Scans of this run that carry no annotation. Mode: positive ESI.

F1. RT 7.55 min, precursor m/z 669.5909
{"peak_list": [[102.066, 342], [124.080, 416], [133.085, 1000], [146.093, 330], [155.098, 255], [166.090, 179], [177.112, 660], [199.126, 172], [221.138, 384], [243.152, 206]]}

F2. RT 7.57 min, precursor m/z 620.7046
{"peak_list": [[102.066, 505], [124.080, 556], [133.085, 1000], [146.093, 410], [155.098, 342], [166.090, 150], [168.107, 201], [177.112, 631], [199.125, 229], [221.138, 301]]}

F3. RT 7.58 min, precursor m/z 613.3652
{"peak_list": [[102.066, 460], [124.080, 565], [133.085, 1000], [144.076, 137], [146.093, 410], [155.098, 303], [168.107, 189], [177.112, 585], [199.125, 239], [221.138, 263]]}

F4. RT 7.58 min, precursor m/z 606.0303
{"peak_list": [[102.066, 495], [124.080, 544], [133.085, 1000], [146.093, 408], [155.098, 281], [166.090, 161], [168.107, 256], [177.112, 619], [199.125, 232], [221.139, 318]]}

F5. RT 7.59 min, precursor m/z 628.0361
{"peak_list": [[102.066, 460], [124.080, 584], [133.085, 1000], [146.093, 423], [155.098, 310], [166.090, 163], [168.107, 217], [177.112, 667], [199.125, 235], [221.138, 298]]}

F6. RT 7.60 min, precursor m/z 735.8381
{"peak_list": [[102.066, 521], [124.080, 484], [133.085, 1000], [144.077, 325], [146.093, 258], [155.098, 187], [166.090, 294], [177.112, 382], [188.102, 161], [232.130, 162]]}

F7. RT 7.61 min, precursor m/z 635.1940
{"peak_list": [[102.066, 420], [124.080, 564], [133.085, 1000], [146.093, 392], [155.099, 312], [168.107, 185], [177.112, 634], [199.125, 217], [221.138, 322], [265.164, 160]]}

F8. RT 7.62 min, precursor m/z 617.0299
{"peak_list": [[102.066, 817], [124.079, 674], [133.085, 1000], [144.076, 209], [146.093, 297], [155.099, 139], [166.090, 131], [168.106, 100], [177.112, 339], [188.103, 96]]}

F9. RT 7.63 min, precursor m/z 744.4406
{"peak_list": [[102.066, 299], [124.079, 424], [133.085, 1000], [146.093, 240], [155.098, 294], [166.089, 230], [168.107, 211], [177.112, 644], [221.138, 257], [265.164, 197]]}

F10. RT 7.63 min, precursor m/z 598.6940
{"peak_list": [[102.066, 667], [124.080, 593], [133.085, 1000], [144.077, 309], [146.093, 221], [155.098, 187], [166.090, 230], [168.107, 146], [177.112, 370], [595.583, 109]]}

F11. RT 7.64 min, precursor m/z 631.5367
{"peak_list": [[102.066, 467], [124.080, 515], [133.085, 1000], [146.093, 391], [155.098, 284], [166.090, 165], [168.107, 216], [177.112, 630], [199.125, 181], [221.138, 325]]}

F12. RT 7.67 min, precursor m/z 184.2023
{"peak_list": [[97.968, 1000], [100.931, 323], [101.013, 312], [115.974, 246], [118.942, 273], [126.968, 268], [128.938, 497], [128.961, 268], [129.894, 284], [153.069, 240]]}

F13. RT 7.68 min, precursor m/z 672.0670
{"peak_list": [[102.066, 470], [124.080, 462], [133.085, 1000], [144.076, 168], [146.093, 382], [155.099, 305], [168.107, 222], [177.112, 615], [199.126, 241], [221.138, 347]]}

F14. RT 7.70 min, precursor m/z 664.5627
{"peak_list": [[102.066, 473], [124.080, 792], [133.085, 1000], [146.094, 477], [155.098, 387], [166.090, 272], [168.107, 284], [177.112, 731], [199.125, 244], [221.138, 368]]}

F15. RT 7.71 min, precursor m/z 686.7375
{"peak_list": [[102.066, 492], [124.080, 617], [133.085, 1000], [146.093, 437], [155.098, 401], [166.090, 218], [168.107, 318], [177.112, 674], [199.125, 231], [221.138, 337]]}

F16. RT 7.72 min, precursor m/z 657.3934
{"peak_list": [[102.066, 412], [124.080, 535], [133.085, 1000], [144.075, 288], [146.093, 407], [155.099, 227], [166.090, 304], [168.106, 224], [177.112, 573], [221.139, 255]]}

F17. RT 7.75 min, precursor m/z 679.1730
{"peak_list": [[102.066, 603], [124.080, 540], [133.085, 1000], [144.077, 310], [146.093, 275], [166.089, 250], [177.112, 293], [188.103, 167], [210.117, 140], [351.084, 308]]}

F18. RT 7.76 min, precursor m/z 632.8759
{"peak_list": [[102.066, 831], [117.090, 102], [124.080, 655], [133.085, 1000], [144.076, 196], [146.094, 287], [155.098, 202], [166.090, 153], [168.107, 121], [177.112, 370]]}

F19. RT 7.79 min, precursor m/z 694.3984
{"peak_list": [[102.066, 560], [117.090, 165], [124.080, 542], [133.085, 1000], [144.077, 322], [146.093, 286], [155.099, 166], [166.091, 283], [168.107, 125], [177.112, 412]]}

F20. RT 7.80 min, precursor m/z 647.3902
{"peak_list": [[102.066, 722], [124.080, 617], [133.085, 1000], [144.076, 211], [146.093, 329], [155.099, 186], [166.090, 201], [168.106, 157], [177.112, 455], [188.103, 113]]}

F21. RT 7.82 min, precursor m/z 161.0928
{"peak_list": [[103.053, 106], [105.069, 177], [115.053, 911], [117.069, 1000], [118.072, 109], [128.061, 652], [129.067, 103], [143.085, 111], [144.057, 195], [155.059, 90]]}

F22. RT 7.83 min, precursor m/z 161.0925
{"peak_list": [[103.053, 99], [105.069, 116], [115.053, 1000], [116.059, 129], [117.069, 827], [118.072, 135], [128.062, 438], [143.084, 101], [144.057, 97], [155.061, 136]]}

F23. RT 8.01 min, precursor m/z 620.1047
{"peak_list": [[102.066, 821], [117.090, 140], [124.080, 763], [133.085, 1000], [144.076, 193], [146.093, 366], [155.099, 186], [166.089, 126], [177.112, 349], [323.053, 310]]}

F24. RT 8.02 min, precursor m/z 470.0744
{"peak_list": [[102.065, 633], [106.063, 386], [124.080, 880], [133.085, 1000], [146.092, 880], [155.103, 424], [242.139, 506], [268.036, 323], [271.058, 329], [301.073, 823]]}

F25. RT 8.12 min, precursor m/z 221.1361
{"peak_list": [[105.032, 255], [105.070, 327], [121.063, 245], [121.101, 192], [130.068, 231], [134.955, 1000], [142.988, 221], [149.022, 486], [175.148, 202], [191.085, 202]]}

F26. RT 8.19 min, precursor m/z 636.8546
{"peak_list": [[102.066, 795], [117.090, 146], [124.080, 660], [133.085, 1000], [144.076, 125], [146.093, 293], [155.098, 201], [166.090, 99], [168.108, 143], [177.113, 317]]}

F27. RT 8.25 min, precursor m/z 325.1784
{"peak_list": [[103.054, 76], [117.070, 195], [118.073, 61], [120.080, 577], [152.948, 81], [170.957, 61], [198.220, 68], [273.041, 52], [287.053, 79], [325.180, 1000]]}

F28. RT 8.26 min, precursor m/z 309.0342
{"peak_list": [[95.084, 237], [134.955, 164], [136.973, 564], [137.975, 310], [153.025, 164], [170.956, 251], [255.125, 261], [270.148, 1000], [271.151, 328], [294.149, 199]]}

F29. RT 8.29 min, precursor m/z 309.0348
{"peak_list": [[95.083, 407], [118.066, 243], [119.084, 262], [120.079, 452], [136.972, 1000], [149.107, 475], [154.941, 243], [228.102, 365], [270.148, 829], [271.150, 316]]}

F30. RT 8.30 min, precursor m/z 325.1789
{"peak_list": [[103.052, 84], [115.053, 63], [117.069, 521], [118.072, 81], [120.080, 1000], [121.082, 169], [152.946, 100], [166.086, 179], [170.957, 53], [325.180, 837]]}

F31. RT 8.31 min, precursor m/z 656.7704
{"peak_list": [[102.066, 393], [124.080, 467], [133.085, 1000], [144.076, 165], [146.093, 359], [155.098, 266], [168.107, 237], [177.112, 605], [199.125, 175], [221.138, 280]]}

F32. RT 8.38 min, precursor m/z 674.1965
{"peak_list": [[102.066, 653], [117.090, 197], [124.080, 533], [133.085, 1000], [144.076, 224], [146.093, 255], [155.099, 151], [166.090, 160], [177.112, 403], [188.103, 112]]}

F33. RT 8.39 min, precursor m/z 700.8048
{"peak_list": [[102.066, 666], [124.080, 563], [133.085, 1000], [146.093, 342], [155.098, 240], [177.112, 306], [271.132, 201], [290.107, 689], [298.093, 465], [299.111, 359]]}

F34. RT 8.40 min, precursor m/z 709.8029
{"peak_list": [[102.066, 473], [124.080, 456], [133.085, 1000], [144.076, 175], [146.093, 313], [177.112, 463], [229.087, 149], [241.122, 127], [271.134, 182], [290.105, 158]]}

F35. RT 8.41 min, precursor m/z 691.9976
{"peak_list": [[102.066, 341], [117.090, 137], [124.080, 334], [133.085, 604], [144.076, 122], [146.092, 172], [168.107, 86], [177.112, 187], [290.107, 1000], [299.112, 578]]}

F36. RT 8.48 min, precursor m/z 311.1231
{"peak_list": [[106.065, 185], [118.064, 422], [135.091, 1000], [136.094, 72], [136.973, 68], [199.180, 130], [203.154, 76], [248.176, 71], [254.247, 113], [270.150, 150]]}

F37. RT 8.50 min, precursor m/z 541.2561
{"peak_list": [[102.066, 812], [105.033, 84], [124.080, 628], [133.085, 1000], [146.093, 330], [166.089, 189], [177.112, 367], [229.086, 126], [241.121, 88], [271.131, 155]]}

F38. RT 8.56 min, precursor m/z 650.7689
{"peak_list": [[102.066, 636], [117.090, 151], [124.080, 602], [133.085, 1000], [144.076, 245], [146.093, 312], [155.098, 161], [166.090, 201], [177.112, 349], [188.102, 134]]}

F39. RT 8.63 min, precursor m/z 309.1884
{"peak_list": [[95.084, 156], [117.069, 187], [131.976, 122], [136.973, 1000], [142.992, 128], [154.984, 140], [167.110, 140], [170.956, 122], [181.053, 143], [198.032, 146]]}

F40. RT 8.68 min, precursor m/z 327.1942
{"peak_list": [[95.084, 26], [137.922, 19], [152.945, 69], [152.979, 18], [159.113, 17], [170.958, 38], [263.193, 29], [264.218, 20], [312.173, 35], [327.196, 1000]]}

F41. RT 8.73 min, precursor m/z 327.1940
{"peak_list": [[119.000, 46], [125.036, 45], [134.976, 51], [152.946, 159], [154.945, 81], [168.917, 75], [169.048, 46], [170.957, 74], [252.031, 46], [327.195, 1000]]}

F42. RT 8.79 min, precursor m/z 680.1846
{"peak_list": [[102.066, 324], [124.079, 406], [131.068, 156], [133.085, 1000], [144.076, 198], [146.094, 330], [166.090, 175], [168.106, 288], [177.113, 350], [235.794, 156]]}

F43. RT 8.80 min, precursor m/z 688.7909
{"peak_list": [[102.066, 849], [117.090, 333], [124.079, 789], [133.085, 1000], [146.093, 540], [166.089, 325], [177.112, 556], [255.139, 372], [685.990, 237], [688.796, 267]]}

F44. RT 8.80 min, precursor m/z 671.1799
{"peak_list": [[102.066, 826], [124.079, 649], [133.084, 1000], [144.078, 205], [146.094, 169], [166.089, 199], [177.111, 460], [213.092, 385], [255.136, 382], [668.789, 149]]}

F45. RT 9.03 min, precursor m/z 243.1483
{"peak_list": [[98.059, 250], [98.973, 216], [105.069, 1000], [107.083, 489], [120.080, 292], [135.079, 227], [149.992, 216], [154.073, 398], [169.985, 201], [238.021, 193]]}

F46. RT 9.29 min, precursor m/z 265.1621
{"peak_list": [[103.053, 108], [107.048, 741], [123.044, 108], [135.043, 747], [152.061, 234], [165.070, 147], [167.086, 218], [195.080, 282], [213.090, 1000], [214.095, 146]]}

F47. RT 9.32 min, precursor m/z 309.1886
{"peak_list": [[95.084, 252], [119.000, 212], [133.907, 192], [136.973, 1000], [137.012, 177], [138.968, 177], [151.955, 167], [152.944, 344], [169.092, 172], [210.020, 227]]}

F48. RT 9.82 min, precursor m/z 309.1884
{"peak_list": [[95.084, 29], [109.029, 32], [136.974, 135], [152.945, 42], [154.986, 40], [156.888, 36], [172.206, 167], [173.208, 32], [229.227, 1000], [230.230, 203]]}

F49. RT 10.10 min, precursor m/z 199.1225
{"peak_list": [[98.058, 1000], [100.073, 253], [124.110, 385], [128.956, 211], [129.068, 361], [154.074, 482], [155.076, 289], [169.133, 247], [171.040, 205], [197.126, 392]]}

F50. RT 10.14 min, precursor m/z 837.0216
{"peak_list": [[102.066, 341], [117.091, 334], [124.079, 375], [133.085, 1000], [144.076, 187], [146.093, 185], [177.113, 469], [221.138, 258], [356.219, 255], [455.287, 244]]}

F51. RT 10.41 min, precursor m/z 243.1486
{"peak_list": [[102.951, 151], [105.069, 1000], [116.970, 263], [120.080, 941], [128.064, 156], [130.069, 293], [154.075, 195], [167.086, 210], [169.107, 161], [186.220, 342]]}

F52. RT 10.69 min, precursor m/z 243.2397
{"peak_list": [[97.027, 175], [105.068, 1000], [106.073, 206], [112.025, 180], [120.082, 640], [130.068, 201], [136.932, 169], [154.072, 275], [203.084, 206], [243.242, 793]]}

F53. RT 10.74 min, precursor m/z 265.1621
{"peak_list": [[117.069, 378], [121.066, 278], [152.064, 283], [165.071, 872], [166.078, 261], [177.070, 311], [178.078, 333], [209.094, 250], [212.084, 678], [227.107, 1000]]}

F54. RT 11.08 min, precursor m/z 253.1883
{"peak_list": [[115.957, 187], [117.961, 252], [118.920, 187], [135.044, 206], [137.965, 181], [165.071, 239], [165.104, 213], [195.086, 219], [200.237, 1000], [213.042, 174]]}

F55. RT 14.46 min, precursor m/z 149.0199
{"peak_list": [[103.052, 239], [107.072, 112], [112.084, 147], [118.064, 152], [120.079, 188], [121.029, 1000], [131.962, 427], [132.067, 167], [133.958, 162], [134.094, 117]]}

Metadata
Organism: Photorhabdus or Xenorhabdus
Acquired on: impact
Study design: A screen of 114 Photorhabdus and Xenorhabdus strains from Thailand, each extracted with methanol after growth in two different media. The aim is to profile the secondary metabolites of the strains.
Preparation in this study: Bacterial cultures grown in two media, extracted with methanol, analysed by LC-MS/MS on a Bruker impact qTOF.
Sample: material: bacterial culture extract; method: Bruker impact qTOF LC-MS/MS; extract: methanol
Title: PhotoXeno Thai screen
Keywords: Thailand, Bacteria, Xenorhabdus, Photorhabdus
